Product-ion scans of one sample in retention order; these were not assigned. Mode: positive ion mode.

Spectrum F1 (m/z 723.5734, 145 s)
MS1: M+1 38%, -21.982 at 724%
723.572 (100) 664.503 (27) 540.503 (8) 184.083 (2) 86.099 (2) 694.038 (1) 71.074 (1) 487.326 (1) 662.458 (1)

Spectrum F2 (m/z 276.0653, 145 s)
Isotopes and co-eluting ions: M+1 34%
63.051 (100) 67.057 (100) 84.051 (100) 84.984 (100) 86.097 (100) 88.073 (100) 98.063 (100) 107.093 (100) 115.987 (100) 120.149 (100) 151.069 (100) 162.077 (100) 171.988 (100) 174.108 (100) 184.169 (100) 190.026 (100) 217.166 (100) 218.124 (100)

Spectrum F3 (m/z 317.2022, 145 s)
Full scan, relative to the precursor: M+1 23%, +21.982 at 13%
254.168 (100) 196.177 (80) 147.085 (40) 272.181 (32) 137.043 (24) 237.139 (24) 300.169 (24) 317.205 (24) 76.026 (16) 81.071 (16) 87.028 (16) 93.069 (16) 95.093 (16) 97.019 (16) 149.046 (16) 161.141 (16) 176.042 (16) 177.133 (16)

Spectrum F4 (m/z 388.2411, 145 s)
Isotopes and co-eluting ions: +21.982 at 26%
129.057 (100) 111.049 (38) 210.196 (38) 254.172 (29) 88.113 (19) 98.979 (19) 101.061 (19) 137.097 (19) 196.187 (19) 251.152 (19) 268.189 (19) 285.206 (19) 388.241 (19) 55.049 (10) 59.059 (10) 71.081 (10) 73.006 (10) 83.086 (10)

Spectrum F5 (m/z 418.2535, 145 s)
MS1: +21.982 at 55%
86.098 (100) 146.071 (28) 150.060 (28) 174.066 (28) 178.056 (28) 87.961 (14) 90.014 (14) 101.075 (14) 103.033 (14) 104.061 (14) 107.044 (14) 111.063 (14) 119.040 (14) 136.061 (14) 137.043 (14) 139.044 (14) 144.107 (14) 151.060 (14)

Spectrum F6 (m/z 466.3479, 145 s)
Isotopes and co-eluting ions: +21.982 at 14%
466.351 (100) 294.315 (45) 104.113 (34) 448.343 (34) 44.053 (22) 86.102 (22) 179.106 (22) 312.340 (22) 60.081 (11) 83.075 (11) 84.063 (11) 87.933 (11) 98.983 (11) 102.123 (11) 136.066 (11) 166.001 (11) 181.052 (11) 184.083 (11)

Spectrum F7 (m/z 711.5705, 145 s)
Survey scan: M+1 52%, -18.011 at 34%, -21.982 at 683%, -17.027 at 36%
711.578 (100) 184.079 (90) 652.483 (33) 689.591 (19) 528.511 (9) 548.521 (6) 697.545 (6) 81.016 (3) 86.104 (3) 104.108 (3) 162.954 (3) 171.955 (3) 338.289 (3) 380.822 (3) 390.093 (3) 466.206 (3) 475.255 (3) 547.488 (3)

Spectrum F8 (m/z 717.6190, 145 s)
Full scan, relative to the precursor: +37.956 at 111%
184.081 (100) 717.616 (19) 576.518 (16) 711.560 (12) 652.491 (5) 86.102 (3) 185.082 (3) 282.084 (3) 528.498 (3) 658.413 (3) 698.544 (3) 83.084 (2) 89.060 (2) 95.061 (2) 108.893 (2) 121.105 (2) 125.000 (2) 135.164 (2)

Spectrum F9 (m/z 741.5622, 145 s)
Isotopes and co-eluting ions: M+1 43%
741.560 (100) 682.491 (31) 503.311 (6) 717.627 (5) 184.085 (4) 576.531 (4) 86.100 (3) 162.957 (3) 558.496 (3) 444.234 (3) 600.518 (3) 146.981 (2) 599.540 (2) 54.070 (1) 104.114 (1) 133.042 (1) 186.160 (1) 192.904 (1)

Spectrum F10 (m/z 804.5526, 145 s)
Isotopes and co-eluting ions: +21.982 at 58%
741.560 (100) 804.551 (93) 503.311 (20) 682.465 (16) 558.483 (12) 184.085 (9) 392.812 (6) 444.232 (6) 504.305 (6) 745.507 (6) 60.085 (3) 86.078 (3) 105.963 (3) 124.988 (3) 162.151 (3) 162.961 (3) 185.084 (3) 186.058 (3)

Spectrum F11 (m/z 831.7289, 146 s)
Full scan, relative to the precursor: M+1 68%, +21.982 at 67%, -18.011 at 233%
184.081 (100) 804.559 (41) 57.029 (16) 136.064 (16) 183.182 (16) 355.076 (16) 40.067 (8) 44.031 (8) 136.872 (8) 176.839 (8) 184.812 (8) 185.082 (8) 216.169 (8) 267.862 (8) 292.964 (8) 337.271 (8) 360.208 (8) 387.845 (8)

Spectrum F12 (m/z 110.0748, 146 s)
56.053 (100) 83.061 (100) 93.050 (100) 66.033 (67) 67.043 (67) 65.043 (33) 69.051 (33) 81.051 (33) 82.051 (33) 105.892 (33) 42.036 (29) 43.005 (29) 43.996 (29) 46.019 (29) 47.902 (29) 51.022 (29) 55.902 (29) 67.901 (29)

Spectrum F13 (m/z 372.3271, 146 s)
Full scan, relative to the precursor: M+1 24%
85.029 (100) 372.327 (23) 60.082 (12) 313.247 (6) 211.214 (5) 70.066 (3) 144.107 (3) 57.071 (2) 43.056 (1) 58.068 (1) 71.089 (1) 81.072 (1) 95.089 (1) 109.107 (1) 111.121 (1) 355.121 (1)

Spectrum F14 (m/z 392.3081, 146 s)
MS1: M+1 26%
44.050 (100) 372.316 (47) 136.062 (34) 85.031 (27) 149.026 (27) 362.776 (27) 150.031 (20) 162.955 (20) 313.252 (20) 95.089 (13) 104.107 (13) 209.777 (13) 211.208 (13) 229.229 (13) 264.286 (13) 363.271 (13) 60.084 (7) 80.980 (7)

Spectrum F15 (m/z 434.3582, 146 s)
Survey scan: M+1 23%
434.355 (100) 86.099 (22) 125.002 (19) 184.079 (16) 60.081 (8) 71.075 (2) 166.066 (2) 97.103 (1) 136.072 (1) 194.896 (1) 362.771 (1)

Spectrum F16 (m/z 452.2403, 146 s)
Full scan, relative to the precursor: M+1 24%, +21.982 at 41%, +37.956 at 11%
434.358 (100) 120.086 (80) 136.067 (45) 279.176 (17) 125.003 (7) 184.077 (7) 86.106 (5) 132.110 (5) 174.066 (5) 386.656 (5) 434.212 (5) 89.066 (2) 92.088 (2) 98.992 (2) 103.057 (2) 104.107 (2) 119.033 (2) 138.916 (2)

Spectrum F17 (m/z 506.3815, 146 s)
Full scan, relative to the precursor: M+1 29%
506.380 (100) 104.111 (14) 184.083 (11) 240.109 (11) 80.976 (7) 86.095 (7) 95.089 (7) 120.088 (7) 136.064 (7) 279.183 (7) 60.925 (4) 69.973 (4) 76.045 (4) 163.798 (4) 173.088 (4) 174.060 (4) 181.037 (4) 233.241 (4)

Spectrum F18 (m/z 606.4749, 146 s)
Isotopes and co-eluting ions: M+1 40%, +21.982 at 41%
104.110 (100) 606.480 (97) 508.403 (85) 184.085 (83) 588.457 (18) 86.097 (9) 508.276 (9) 530.849 (9) 42.009 (4) 56.066 (4) 161.088 (4) 207.228 (4) 225.038 (4) 240.114 (4) 258.118 (4) 262.218 (4) 275.192 (4) 286.989 (4)

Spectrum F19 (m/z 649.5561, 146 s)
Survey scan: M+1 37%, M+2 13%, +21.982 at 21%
184.079 (100) 606.456 (14) 649.561 (14) 104.113 (6) 185.084 (6) 335.824 (6) 47.937 (3) 50.964 (3) 59.958 (3) 81.982 (3) 94.955 (3) 114.066 (3) 122.933 (3) 123.081 (3) 171.046 (3) 176.128 (3) 210.127 (3) 298.331 (3)

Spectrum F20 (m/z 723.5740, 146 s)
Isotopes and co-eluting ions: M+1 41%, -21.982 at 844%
723.572 (100) 664.496 (28) 540.500 (9) 86.098 (2) 184.083 (1) 487.335 (1) 185.078 (1) 694.046 (1)

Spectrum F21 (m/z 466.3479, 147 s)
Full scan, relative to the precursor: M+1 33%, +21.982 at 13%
466.351 (100) 294.332 (37) 104.107 (28) 448.343 (28) 136.067 (18) 181.033 (18) 184.075 (18) 240.114 (18) 312.335 (18) 44.055 (9) 54.008 (9) 78.989 (9) 106.040 (9) 198.058 (9) 253.266 (9) 308.211 (9) 319.175 (9) 331.212 (9)

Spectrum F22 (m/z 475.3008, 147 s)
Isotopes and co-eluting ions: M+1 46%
155.014 (100) 136.066 (50) 184.083 (50) 294.322 (50) 339.305 (50) 466.357 (50) 66.096 (25) 81.056 (25) 137.008 (25) 149.130 (25) 156.065 (25) 183.936 (25) 193.037 (25) 202.785 (25) 211.010 (25) 226.000 (25) 270.135 (25) 307.116 (25)

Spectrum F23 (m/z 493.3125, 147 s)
339.292 (100) 155.017 (43) 475.295 (29) 475.491 (29) 65.941 (14) 75.967 (14) 81.072 (14) 83.082 (14) 109.083 (14) 111.118 (14) 136.062 (14) 152.975 (14) 163.149 (14) 164.037 (14) 188.871 (14) 228.798 (14) 229.032 (14) 247.234 (14)

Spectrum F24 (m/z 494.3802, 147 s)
322.361 (100) 494.375 (94) 340.375 (31) 44.050 (28) 476.377 (28) 104.114 (22) 136.062 (17) 155.012 (17) 339.302 (17) 420.352 (11) 49.019 (6) 51.080 (6) 67.066 (6) 86.102 (6) 97.099 (6) 98.988 (6) 111.120 (6) 116.046 (6)

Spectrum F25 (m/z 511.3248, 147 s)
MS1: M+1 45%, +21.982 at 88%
339.302 (100) 475.301 (16) 494.381 (16) 155.023 (10) 184.083 (10) 340.300 (10) 52.067 (5) 65.027 (5) 69.074 (5) 73.051 (5) 89.042 (5) 95.093 (5) 111.083 (5) 127.008 (5) 133.093 (5) 136.069 (5) 173.025 (5) 175.945 (5)

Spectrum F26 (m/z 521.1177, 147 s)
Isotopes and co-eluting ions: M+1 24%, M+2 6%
136.066 (100) 339.315 (1) 359.049 (1) 511.478 (1)

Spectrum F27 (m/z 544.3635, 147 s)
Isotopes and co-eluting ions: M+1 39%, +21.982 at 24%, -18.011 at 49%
184.079 (100) 136.066 (22) 485.283 (11) 544.365 (11) 86.098 (6) 146.984 (6) 201.131 (6) 260.176 (6) 415.978 (6) 485.094 (6) 526.361 (6) 58.040 (3) 115.139 (3) 121.954 (3) 133.051 (3) 153.173 (3) 173.784 (3) 198.875 (3)

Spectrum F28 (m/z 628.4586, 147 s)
628.463 (100) 104.113 (52) 569.386 (43) 184.081 (36) 133.165 (9) 136.067 (9) 577.297 (9) 610.446 (9) 119.980 (4) 130.973 (4) 155.028 (4) 159.204 (4) 161.938 (4) 184.988 (4) 189.950 (4) 191.882 (4) 203.043 (4) 209.797 (4)

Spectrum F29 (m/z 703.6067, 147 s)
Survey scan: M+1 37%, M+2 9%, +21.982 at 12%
184.081 (100) 703.604 (15)

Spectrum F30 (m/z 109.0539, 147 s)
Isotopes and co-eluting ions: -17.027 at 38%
82.051 (100) 81.048 (50) 54.038 (25) 65.044 (25) 68.051 (25) 97.922 (25) 101.103 (25) 43.033 (21) 46.963 (21) 50.074 (21) 51.028 (21) 51.895 (21) 52.971 (21) 55.037 (21) 56.995 (21) 57.912 (21) 60.024 (21) 61.030 (21)

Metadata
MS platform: ABI Sciex 6600 TripleTOF
Sample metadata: run type: pooled QC; sample source: MCF-7 cell; chromatography: Reversed phase; ACQUITY UPLC BEH Amide (100 x 2.1mm,1.7um); treatment: quality control
Dataset: Untargeted metabolomic profile in control and YEATS4 knockdown MCF-7 cells
Repository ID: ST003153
